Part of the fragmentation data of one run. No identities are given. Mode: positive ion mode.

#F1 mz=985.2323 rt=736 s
{843.6013, 12} / {844.5950, 5} / {870.6972, 6} / {871.6056, 9} / {886.6237, 5}
{899.6745, 10} / {900.6802, 4} / {940.7424, 5} / {956.7062, 100} / {957.6827, 69}
{958.7002, 24} / {966.7142, 7}

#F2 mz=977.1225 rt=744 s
{354.1167, 10} / {467.1754, 6} / {510.2195, 11} / {580.3149, 8} / {623.3800, 9}
{637.4147, 22} / {638.3878, 5} / {750.4929, 21} / {751.4202, 7} / {863.5912, 100}
{864.5266, 50} / {865.6031, 6} / {948.6788, 21} / {949.6538, 7}

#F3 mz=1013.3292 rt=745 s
{871.6312, 11} / {872.6758, 11} / {873.7179, 6} / {898.6501, 6} / {899.6266, 7}
{913.6683, 6} / {927.6877, 9} / {928.6978, 5} / {984.7975, 100} / {985.7158, 79}
{986.7327, 36} / {987.7173, 8} / {994.7595, 7} / {995.7338, 5}

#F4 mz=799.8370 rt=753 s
{487.0157, 12} / {489.1066, 30} / {515.2327, 17} / {517.1562, 15} / {543.2004, 100}
{544.1975, 28} / {545.1407, 30} / {627.3734, 76} / {628.4344, 34} / {629.3717, 29}
{780.5192, 17} / {781.4659, 25} / {782.5463, 18} / {783.5608, 13}

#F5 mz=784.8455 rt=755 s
{489.1892, 30} / {503.1091, 32} / {527.2595, 100} / {529.1550, 70} / {543.2491, 26}
{611.3488, 77} / {611.5260, 26} / {612.4641, 33} / {613.4354, 28} / {627.3798, 43}
{701.3127, 32} / {765.4078, 43} / {766.4657, 47} / {767.5218, 42}

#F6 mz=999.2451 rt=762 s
{744.5642, 6} / {800.5665, 6} / {857.6629, 12} / {858.6823, 11} / {868.5791, 4}
{884.6624, 5} / {885.6584, 7} / {899.5701, 5} / {913.6747, 12} / {914.6743, 8}
{970.7880, 100} / {971.6882, 71} / {972.6766, 22} / {980.7681, 5}

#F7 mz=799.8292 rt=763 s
{333.0234, 28} / {489.2120, 40} / {505.2903, 20} / {517.1691, 23} / {543.1627, 83}
{544.1879, 23} / {545.1842, 28} / {627.3821, 100} / {628.3787, 46} / {629.3731, 46}
{641.4761, 31} / {780.4067, 24} / {781.5943, 43} / {782.5681, 20}

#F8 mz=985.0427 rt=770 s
{730.4658, 5} / {786.5466, 5} / {787.5270, 5} / {843.6199, 10} / {844.5992, 6}
{857.6208, 6} / {870.6555, 4} / {871.6495, 9} / {885.5854, 7} / {899.6576, 9}
{956.7331, 100} / {957.6646, 77} / {958.6762, 20} / {967.6044, 5}

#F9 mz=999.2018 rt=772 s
{744.5176, 6} / {857.6143, 11} / {858.6118, 10} / {867.6871, 4} / {884.5816, 7}
{885.7117, 6} / {899.6331, 5} / {913.6508, 10} / {914.6557, 5} / {970.7357, 100}
{971.6666, 69} / {972.7236, 23} / {973.7260, 4} / {980.7181, 4}

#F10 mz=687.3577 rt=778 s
{405.0043, 39} / {405.8855, 8} / {406.0799, 9} / {430.9909, 17} / {489.1808, 6}
{501.1913, 7} / {513.1942, 44} / {514.2389, 13} / {515.2082, 100} / {516.1769, 27}
{517.2324, 22} / {529.1602, 7} / {642.2014, 8} / {667.6501, 20}

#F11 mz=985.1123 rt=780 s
{730.5392, 5} / {786.5787, 5} / {843.5858, 13} / {844.6238, 6} / {857.6252, 5}
{870.5621, 5} / {871.5695, 8} / {885.5618, 5} / {899.6066, 11} / {956.7250, 100}
{957.6840, 65} / {958.6858, 22} / {959.8101, 4} / {966.7094, 6}

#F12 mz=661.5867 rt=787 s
{221.9318, 7} / {222.9263, 9} / {349.0137, 5} / {405.0705, 36} / {406.0745, 9}
{406.9715, 6} / {488.2252, 5} / {489.1786, 100} / {490.1913, 34} / {517.1912, 7}

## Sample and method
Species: Fungi
Acquired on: amaZon X
Preparation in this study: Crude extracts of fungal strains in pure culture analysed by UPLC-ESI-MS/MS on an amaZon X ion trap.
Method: UPLC-ESI-MS/MS, amaZon X
Material: crude extract of pure fungal culture
Setting: root endosphere isolate
Data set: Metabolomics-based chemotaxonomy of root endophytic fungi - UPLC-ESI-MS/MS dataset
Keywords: Endophytes, Fungi
Repository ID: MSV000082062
